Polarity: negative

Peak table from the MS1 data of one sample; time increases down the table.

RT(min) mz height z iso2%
16.16 153.868 2.5e1 - -
16.16 926.234 1.9e1 - -
16.16 682.523 1.2e1 - -
16.16 925.644 1.2e1 - -
16.17 772.397 4.5e1 - -
16.17 1050.775 3.1e1 - -
16.18 1028.522 3.7e1 - -
16.18 135.896 2.1e1 - -
16.18 817.600 1.8e1 - -
16.19 929.664 1.9e1 - -
16.19 741.458 1.9e1 - -
16.19 477.385 1.2e1 - -
16.19 795.429 1.0e1 - -
16.19 899.668 2.0e1 - -
16.19 486.293 1.4e1 - -
16.19 529.279 1.2e1 - -
16.20 523.341 2.5e1 - -
16.21 485.280 4.7e1 - -
16.21 293.177 3.2e1 - -
16.21 153.873 2.4e1 - -
16.21 466.335 2.2e1 - -
16.21 687.512 2.2e1 - -
16.21 118.923 1.4e1 - -
16.22 915.679 5.3e1 - -
16.22 453.328 4.2e1 - -
16.22 492.106 3.7e1 - -
16.22 1051.751 1.6e1 - -
16.22 897.703 9.1e0 - -
16.23 543.429 3.2e1 - -
16.23 144.922 3.1e1 - -
16.23 774.389 2.6e1 - -
16.24 509.327 5.9e1 - -
16.24 132.867 2.5e1 - -
16.24 543.443 2.4e1 - -
16.24 847.624 2.7e1 - -
16.24 713.180 2.6e1 - -
16.24 155.864 1.1e1 - -
16.25 844.332 3.9e1 - -
16.25 916.668 3.4e1 - -
16.25 846.329 3.2e1 1 -
